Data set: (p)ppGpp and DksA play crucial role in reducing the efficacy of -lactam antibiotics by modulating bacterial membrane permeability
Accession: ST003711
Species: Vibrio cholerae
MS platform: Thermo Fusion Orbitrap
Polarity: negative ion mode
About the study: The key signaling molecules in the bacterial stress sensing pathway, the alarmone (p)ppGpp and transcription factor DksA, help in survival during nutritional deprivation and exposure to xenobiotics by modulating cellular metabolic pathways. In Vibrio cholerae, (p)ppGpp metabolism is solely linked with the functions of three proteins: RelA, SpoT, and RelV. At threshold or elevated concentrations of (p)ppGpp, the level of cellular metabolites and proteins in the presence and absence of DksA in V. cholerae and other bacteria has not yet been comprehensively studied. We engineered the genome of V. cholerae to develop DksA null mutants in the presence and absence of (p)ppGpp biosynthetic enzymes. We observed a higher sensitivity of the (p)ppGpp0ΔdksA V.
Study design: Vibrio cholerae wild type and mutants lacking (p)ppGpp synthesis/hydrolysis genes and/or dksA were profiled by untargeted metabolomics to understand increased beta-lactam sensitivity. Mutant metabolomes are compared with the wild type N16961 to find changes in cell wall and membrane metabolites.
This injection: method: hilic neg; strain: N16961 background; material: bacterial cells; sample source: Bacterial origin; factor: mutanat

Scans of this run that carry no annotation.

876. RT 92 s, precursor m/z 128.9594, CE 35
          mz          I %
     52.0389           92
     63.0188          100
     75.9791           96
     79.9065           89
    116.1500           93

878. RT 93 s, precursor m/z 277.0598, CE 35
          mz          I %
     56.9999           26
     87.0805           26
    101.0070           27
    108.9013          100
    125.0353           45

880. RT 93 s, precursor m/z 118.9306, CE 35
          mz          I %
     59.0135          100

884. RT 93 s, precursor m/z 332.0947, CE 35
          mz          I %
    108.9015          100
    110.8986           61
    131.9401            2
    136.9717            2
    240.7742            2
    243.8838            2

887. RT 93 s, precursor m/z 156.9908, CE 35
          mz          I %
     59.0135          100

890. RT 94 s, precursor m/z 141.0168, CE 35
          mz          I %
     59.0135          100

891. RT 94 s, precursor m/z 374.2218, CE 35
          mz          I %
     51.0622           40
     52.9451           39
     59.0133           61
     78.9183           95
     92.9275           73
     94.9247           74
    108.9013           52
    116.9280           96
    145.0514           42
    164.0571          100
    289.0709           52
    290.1874           67
    374.2188           85

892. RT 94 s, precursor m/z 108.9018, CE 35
          mz          I %
     72.6713           32
     78.4788           28
     84.8247           33
     90.0100           31
     93.1571           33
     98.0621           27
     99.7418           31
    108.9014          100

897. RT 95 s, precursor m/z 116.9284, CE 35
          mz          I %
     57.9348            4
     59.0133           16
     76.8957            4
     91.0795            4
     99.9254          100
    113.0430            4
    116.9281           76

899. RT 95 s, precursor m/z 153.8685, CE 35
          mz          I %
     88.2496           19
     89.7060           22
     93.4271           24
     95.3478           21
    153.8680          100

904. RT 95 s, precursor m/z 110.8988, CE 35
          mz          I %
     56.0556           31
     58.3445           28
     58.7852           30
     68.3570           25
    110.8984          100

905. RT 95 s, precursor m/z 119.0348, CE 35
          mz          I %
     59.0135          100

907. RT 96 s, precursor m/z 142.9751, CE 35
          mz          I %
     55.9126            2
     59.0135          100
     64.0112            2

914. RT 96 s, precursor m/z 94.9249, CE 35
          mz          I %
     52.9765           43
     79.9569          100
     94.9246           87

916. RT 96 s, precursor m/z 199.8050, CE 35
          mz          I %
     60.4929           26
     84.5307           24
     99.8107           26
    101.6247           27
    114.4957           31
    123.6285           23
    130.4077           31
    162.8386          100
    164.8354          100
    199.8047           46

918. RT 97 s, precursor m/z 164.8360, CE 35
          mz          I %
     74.9866           15
     91.0352           15
    111.1186           16
    144.0933           15
    158.9273           12
    160.8775           14
    164.8374          100

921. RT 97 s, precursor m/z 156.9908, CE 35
          mz          I %
     59.0135          100

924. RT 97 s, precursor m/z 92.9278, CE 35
          mz          I %
     63.0431           36
     65.0141           63
     67.3344           34
     69.2218           35
     92.9275          100

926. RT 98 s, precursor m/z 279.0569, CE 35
          mz          I %
     64.0908           20
     93.9800           19
    106.9860           18
    108.9013           34
    109.0580           17
    130.0869           31
    130.8455           18
    243.1707          100

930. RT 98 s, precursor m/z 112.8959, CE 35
          mz          I %
     53.0459           86
     59.7102          100
     64.7797           89
     72.4793           99
     88.1524           91
     95.9517           88
    100.9407           93

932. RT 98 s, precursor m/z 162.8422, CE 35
          mz          I %
     55.5115          100
     57.1028           87
     58.7371           93
     66.7107           80
     72.4153           95
     76.8487          100
     81.3055           86
     83.9354           93
    144.5006           99
    161.0548           92

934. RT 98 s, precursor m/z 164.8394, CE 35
          mz          I %
     59.9377           27
    109.0083           26
    149.0090           24
    151.0081           20
    164.8364          100

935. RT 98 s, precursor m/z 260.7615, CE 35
          mz          I %
     59.0318            9
     90.9570           10
    108.9014           39
    110.8987          100
    112.8958           29
    121.8342            9
    130.8654            9
    167.0579           10
    175.1340            9
    254.1235            9

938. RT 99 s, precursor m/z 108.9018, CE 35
          mz          I %
     65.0475           19
     73.0114           16
     77.8779           15
     90.0001           17
    108.9016          100

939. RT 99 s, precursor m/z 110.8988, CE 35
          mz          I %
     57.8604           14
     64.8709           18
     67.4082           13
     68.0136           17
     78.4554           17
    102.4684           14
    107.3699           17
    110.8987          100

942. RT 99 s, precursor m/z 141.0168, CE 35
          mz          I %
     56.4951            1
     58.0161            2
     59.0135          100
     60.2002            2
     65.5270            2
     70.5072            2

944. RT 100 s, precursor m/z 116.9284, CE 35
          mz          I %
     59.0134           17
     85.0638            6
     99.9254          100
    116.9282           65

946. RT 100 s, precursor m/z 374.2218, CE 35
          mz          I %
     59.0134           45
    137.9545           36
    164.0572          100
    296.7119           35
    315.2528           38

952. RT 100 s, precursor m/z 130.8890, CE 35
          mz          I %
     59.0132           34
     70.9021           31
     73.0292           32
    130.8886          100

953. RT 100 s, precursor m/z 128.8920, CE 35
          mz          I %
     92.1091           32
    116.0662           33
    128.8913          100

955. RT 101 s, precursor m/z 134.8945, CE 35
          mz          I %
     59.0133            3
     73.0096            1
     99.9254           40
    107.0498            2
    108.8723            2
    123.0573            1
    134.8942          100

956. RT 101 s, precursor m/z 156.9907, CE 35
          mz          I %
     59.0135          100

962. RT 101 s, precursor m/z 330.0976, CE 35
          mz          I %
     54.9649            8
     70.9455            8
     72.9427           12
     87.9721           14
     89.9694            8
     92.0443            7
     97.0343            8
    108.9016          100
    276.0746            9
    298.8828            7

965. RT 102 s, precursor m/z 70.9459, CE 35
          mz          I %
     50.4078           92
     50.6361          100
     50.8095           94
     57.7142           86
     63.1957           85
     69.2629           89

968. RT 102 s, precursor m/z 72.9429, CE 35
          mz          I %
     54.6568          100
     62.4199           95

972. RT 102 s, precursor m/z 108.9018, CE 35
          mz          I %
     54.9946           14
     56.2280           18
     59.5258           15
     73.5551           16
    108.9014          100

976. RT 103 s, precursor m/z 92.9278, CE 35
          mz          I %
     53.9427           32
     59.0135           50
     65.0140           62
     92.9274          100

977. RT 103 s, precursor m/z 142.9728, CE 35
          mz          I %
     56.0522           10
     59.0135          100
     70.0799           10
     72.9425           20
    135.1731           14

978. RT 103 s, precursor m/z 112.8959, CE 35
          mz          I %
     54.0289           58
     68.9952          100
     91.0389           67
    104.9371           64

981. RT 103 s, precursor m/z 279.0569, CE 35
          mz          I %
     66.0693           29
     99.1319           29
    148.9678           35
    194.8626           32
    243.1712          100

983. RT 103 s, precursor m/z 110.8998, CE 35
          mz          I %
     54.8967           17
     66.0694           17
     67.0296           32
     68.0136           39
     83.0282           17
    110.8987          100

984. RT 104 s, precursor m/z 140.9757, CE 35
          mz          I %
     57.3903            3
     59.0135          100
     63.1703            3
     67.4855            2
     78.1180            3
     80.4802            3
     85.3039            2
     90.5582            3
     93.3297            2
    127.8132            3

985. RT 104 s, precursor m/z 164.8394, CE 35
          mz          I %
     84.0930           33
     98.0641           36
    137.8312           30
    164.8365          100

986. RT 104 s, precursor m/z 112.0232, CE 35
          mz          I %
     51.0750           26
     64.8993           23
     66.0488           25
    112.0228          100

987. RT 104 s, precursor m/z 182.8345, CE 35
          mz          I %
     72.9695            8
    108.9016          100
    149.9783           10
    149.9971           14
    150.0037           15

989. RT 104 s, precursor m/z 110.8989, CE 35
          mz          I %
     67.0297           39
     68.0136           49
     81.9666           24
    108.0744           21
    110.8985          100

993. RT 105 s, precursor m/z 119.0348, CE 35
          mz          I %
     59.0135          100

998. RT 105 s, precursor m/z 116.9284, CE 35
          mz          I %
     56.0528            9
     59.0134           28
     59.0710           10
     84.1144            9
     89.8734           11
     99.9254          100
    106.9440           11
    116.9281           71

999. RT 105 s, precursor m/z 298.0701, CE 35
          mz          I %
     56.9358           73
     57.8942           75
     58.0809           75
     58.9002           74
     63.9991           64
    141.1006           74
    183.0124           94
    184.9603          100
    214.2422           74
    220.0476           78
    230.8647           88

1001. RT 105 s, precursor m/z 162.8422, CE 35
          mz          I %
     51.1453           12
     51.3033           11
     55.4762           15
     59.5004           12
     69.4628           13
     79.9415           15
     92.8542           13
    106.8584           12
    109.3675           14
    119.2152           12
    136.5873           12
    162.8384          100

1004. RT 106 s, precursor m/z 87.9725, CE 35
          mz          I %
     51.7899           95
     53.1013           90
     54.8001           89
     59.0203          100
     60.7258           85
     61.0178           87
     64.1392           90
     66.0587           97

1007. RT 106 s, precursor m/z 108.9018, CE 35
          mz          I %
     50.4856           18
     51.6493           18
     67.0514           15
     68.2186           15
     68.7016           17
     80.2057           15
     91.4636           16
    108.9017          100

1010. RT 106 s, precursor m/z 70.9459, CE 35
          mz          I %
     51.3979           72
     51.5891           75
     56.2280           80
     57.6313           80
     60.2180           87
     61.4119          100
     64.6278           73
     64.6370           84

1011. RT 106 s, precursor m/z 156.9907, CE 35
          mz          I %
     59.0135          100

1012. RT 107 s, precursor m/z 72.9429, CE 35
          mz          I %
     54.5134          100
     55.4411           92
     70.9398           85

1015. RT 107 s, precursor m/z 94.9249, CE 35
          mz          I %
     55.1119           69
     60.4368           60
     60.4708           62
     60.6798           59
     63.2506           60
     63.4960           62
     68.1987           63
     79.9567          100
     83.4840           66
     91.4365           64
     94.9245           92

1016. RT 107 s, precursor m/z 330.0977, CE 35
          mz          I %
     57.9469           16
     70.9458           90
     72.9426           62
     87.9721           58
     89.9691           62
    108.9015          100
    123.9490           37
    140.9750           20
    142.9722           51
    268.8234           22
    298.1461           19

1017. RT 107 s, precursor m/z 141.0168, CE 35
          mz          I %
     59.0135          100
     70.9456            6
     82.8771            3
     94.9730            4

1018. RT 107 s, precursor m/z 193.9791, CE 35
          mz          I %
     59.0135           22
     70.9457          100
     73.9202            9
     84.0417            9
     87.9722           19
    117.0470           10

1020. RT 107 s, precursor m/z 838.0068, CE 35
          mz          I %
     70.9456           61
     72.9426           59
     87.9720           78
     89.9692           42
    123.9488           39
    125.9458           52
    140.9753           91
    142.9722          100
    193.9780           63
    195.9751           44
    197.9728           32
    300.9836           29
    303.9793           31
    354.9868           32
    355.9829           29
    409.9857           34
    427.6526           29
    436.4884           42
    437.4838           40
    460.9917           31
    462.9886           42
    557.1342           29

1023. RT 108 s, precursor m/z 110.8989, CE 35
          mz          I %
     51.0165           16
     51.0228           14
     64.0434           17
     67.0296           22
     68.0136           44
    110.8985          100

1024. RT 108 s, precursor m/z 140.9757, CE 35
          mz          I %
     59.0135          100
     70.9456            9
     76.9486            3
     94.1136            3
    118.0627            3

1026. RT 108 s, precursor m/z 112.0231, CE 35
          mz          I %
     53.9044           20
     63.0766           19
     69.0424           23
     83.0499           19
     98.0454           18
    112.0229          100
